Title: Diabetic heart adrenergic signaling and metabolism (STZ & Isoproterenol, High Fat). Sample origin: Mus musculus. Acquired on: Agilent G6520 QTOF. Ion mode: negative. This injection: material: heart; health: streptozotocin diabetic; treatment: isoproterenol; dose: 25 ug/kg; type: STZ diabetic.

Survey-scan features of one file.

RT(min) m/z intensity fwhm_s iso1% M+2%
0.15 407.145 7.9e2 17 - -
0.16 727.531 1.1e3 46 - -
0.25 406.153 1.1e3 13 - -
0.26 874.570 8.1e2 24 - -
0.28 327.228 1.2e3 6 - -
0.28 681.566 1.1e3 9 - -
0.30 711.928 8.4e2 26 - -
0.38 232.920 8.8e2 12 - -
0.38 844.574 8.6e2 25 - -
0.43 130.989 8.1e2 16 - -
0.46 289.054 9.8e2 14 - -
0.46 657.538 9.6e2 19 - -
0.46 309.216 8.8e2 32 - -
0.48 232.994 1.2e3 11 - -
0.48 325.024 8.6e2 30 - -
0.48 821.592 7.8e2 10 - -
0.55 848.501 2.3e3 8 - -
0.55 233.039 8.3e2 26 - -
0.56 197.802 8.9e2 20 - -
0.58 232.996 1.1e3 31 - -
0.60 289.052 1.1e3 47 - -
0.60 821.578 8.1e2 17 - -
0.63 232.917 1.1e3 30 - -
0.78 309.213 8.8e2 11 - -
0.81 774.530 8.2e2 81 - -
0.86 618.569 1.2e3 52 - -
0.88 331.260 1.2e3 37 - -
0.88 677.484 9.9e2 46 - -
0.89 849.496 1.5e3 38 - -
0.89 683.569 9.2e2 7 - -
0.94 679.507 8.6e2 16 - -
0.96 208.066 9.2e2 91 - -
0.99 672.548 8.0e2 11 - -
1.01 657.539 1.4e3 75 - -
1.04 828.972 9.2e2 71 - -
1.08 631.522 8.4e2 21 - -
1.08 233.041 8.1e2 5 - -
1.09 176.041 1.8e3 100 - -
1.09 938.975 9.2e2 47 - -
1.13 590.539 9.7e2 25 - -
1.13 683.563 9.1e2 9 - -
1.13 711.925 8.7e2 38 - -
1.13 847.596 8.1e2 12 - -
1.14 681.558 1.4e3 52 - -
1.14 248.968 1.3e3 37 - -
1.16 391.280 1.2e3 57 34 -
1.18 208.068 9.4e2 22 - -
1.18 672.560 7.9e2 5 - -
1.19 442.126 1.6e3 91 - -
1.19 331.257 1.3e3 12 - -
1.19 679.516 9.3e2 16 - -
1.19 177.037 8.1e2 26 - -
1.21 752.525 8.5e2 19 - -
1.23 253.211 8.2e2 46 - -
1.26 465.118 1.2e3 65 - -
1.28 846.576 1.4e3 9 - -
1.28 873.597 8.0e2 4 - -
1.29 637.195 1.2e3 47 45 -
1.34 422.220 9.4e2 20 37 -
1.37 938.976 8.6e2 59 - -
1.37 636.194 8.5e2 6 - -
1.39 871.584 9.0e2 16 - -
1.39 711.931 8.0e2 28 - -
1.44 146.025 1.0e3 33 - -
1.44 227.196 9.1e2 45 - -
1.47 618.568 1.4e3 34 - -
1.47 110.997 7.8e2 32 - -
1.49 285.091 1.3e3 9 - -
1.49 817.545 9.1e2 80 - -
1.51 592.351 9.9e2 41 - -
1.51 847.608 8.3e2 18 - -
1.52 851.483 8.5e2 58 - -
1.56 590.538 2.8e3 16 40 -
1.56 331.260 1.3e3 45 - -
1.56 873.581 9.1e2 17 - -
1.56 653.528 8.2e2 31 - -
1.57 849.487 1.9e3 45 - -
1.57 650.561 1.5e3 10 - -
1.57 309.215 1.4e3 6 - -
1.57 289.052 1.2e3 13 - -
1.57 271.094 1.0e3 28 - -
1.57 636.200 9.8e2 15 - -
1.57 444.123 9.3e2 37 - -
1.57 303.225 8.9e2 22 - -
1.57 788.504 8.4e2 7 - -
1.59 683.568 1.1e3 35 - -
1.61 629.515 3.1e3 28 - -
1.61 874.516 9.0e2 4 - -
1.62 812.504 1.5e3 16 55 -
1.62 531.264 8.5e2 8 - -
1.62 1159.963 8.1e2 17 - -
1.64 828.974 1.3e3 37 - -
1.64 132.864 8.1e2 6 - -
1.64 176.979 8.0e2 18 - -
1.66 274.046 3.2e3 9 - -
1.66 233.038 1.6e3 11 - -
1.66 388.124 1.5e3 9 - -
1.66 402.136 1.4e3 9 - -
1.66 232.994 1.2e3 10 - -
1.66 487.265 1.2e3 5 - -
1.66 389.119 1.1e3 12 - -
1.66 246.892 1.1e3 12 - -
1.66 290.061 9.6e2 3 - -
1.66 275.099 9.5e2 17 - -
1.66 431.173 8.3e2 7 - -
1.66 486.236 8.3e2 9 - -
1.66 316.054 8.2e2 7 - -
1.67 339.028 1.9e3 9 - -
1.67 276.042 1.1e3 6 - -
1.67 138.937 9.7e2 17 - -
1.69 249.034 1.6e3 13 - -
1.69 286.905 1.6e3 5 - -
1.69 433.283 1.5e3 8 - -
1.69 470.244 1.4e3 11 - -
1.69 331.098 1.3e3 6 - -
1.69 329.086 1.2e3 11 - -
1.69 488.247 8.3e2 10 - -
1.69 288.060 8.1e2 9 - -
1.71 325.015 3.5e3 6 23 -
1.71 188.934 2.4e3 15 - -
1.71 249.032 1.9e3 10 - -
1.71 487.272 1.4e3 8 - -
1.71 529.275 9.6e2 7 - -
1.71 432.254 9.4e2 9 - -
1.71 198.951 8.9e2 19 - -
1.71 472.229 8.4e2 10 - -
1.71 253.014 8.3e2 11 - -
1.71 162.835 8.2e2 15 - -
1.72 232.919 4.0e3 11 - -
1.72 208.930 1.6e3 13 - -
1.72 180.923 9.7e2 13 - -
1.72 503.256 9.1e2 11 - -
1.72 407.268 8.9e2 7 - -
1.74 204.908 1.0e3 13 - -
1.74 489.264 9.6e2 8 - -
1.74 136.932 9.2e2 28 - -
1.76 141.013 2.9e3 15 - -
1.76 286.901 1.3e3 5 - -
1.77 872.545 1.3e3 7 47 -
1.77 198.889 8.0e2 18 - -
1.77 160.837 7.8e2 17 - -
1.81 197.803 1.8e3 19 - -
1.81 469.221 1.3e3 10 - -
1.81 199.799 1.0e3 17 - -
1.81 874.502 9.1e2 13 - -
1.82 195.806 1.6e3 19 - -
1.82 116.961 1.5e3 38 - -
1.82 441.249 1.5e3 8 - -
1.82 621.313 1.1e3 25 - -
1.82 136.888 8.6e2 17 - -
1.82 575.314 8.3e2 12 - -
1.84 600.500 4.2e3 13 53 47
1.84 521.259 1.1e3 6 - -
1.84 523.266 8.2e2 5 - -
1.84 617.330 7.9e2 21 - -
1.86 581.334 1.9e3 8 - -
1.86 447.262 1.2e3 5 - -
1.86 607.349 8.1e2 10 - -
1.87 435.243 2.8e3 14 32 -
1.87 457.227 2.4e3 12 - -
1.87 491.237 1.2e3 8 - -
1.87 487.264 1.2e3 11 - -
1.87 514.221 8.2e2 10 - -
1.89 598.302 3.4e3 18 - -
1.89 480.299 3.3e3 19 - -
1.89 504.298 2.0e3 15 - -
1.89 441.258 1.7e3 5 - -
1.89 431.211 1.4e3 8 - -
1.89 447.186 1.2e3 7 - -
1.89 512.957 1.1e3 12 - -
1.89 495.227 1.1e3 9 - -
1.89 542.307 1.0e3 13 - -
1.89 449.178 9.8e2 11 - -
1.89 596.294 8.9e2 17 - -
1.89 631.510 8.6e2 9 - -
1.89 565.206 7.8e2 6 - -
1.91 313.092 2.2e3 10 - -
1.91 630.518 2.2e3 12 - -
1.91 507.243 1.8e3 11 - -
1.91 152.991 1.6e3 14 - -
1.91 508.249 1.5e3 17 - -
1.91 517.221 1.4e3 11 - -
1.91 421.209 1.2e3 7 - -
1.91 495.216 1.1e3 19 - -
1.91 514.955 1.0e3 11 - -
1.91 600.315 1.0e3 9 - -
1.91 505.253 9.4e2 20 - -
1.91 635.198 9.4e2 13 - -
1.91 115.037 9.0e2 13 - -
1.91 442.131 8.8e2 10 - -
1.92 566.311 3.0e3 16 41 -
1.92 289.134 1.9e3 19 - -
1.92 242.170 1.9e3 16 - -
1.92 528.296 1.6e3 19 - -
1.92 494.310 1.6e3 14 - -
1.92 60.992 1.5e3 18 - -
1.92 526.972 1.0e3 11 - -
1.92 469.935 1.0e3 18 - -
1.92 871.599 9.1e2 16 - -
1.92 574.301 8.8e2 17 - -
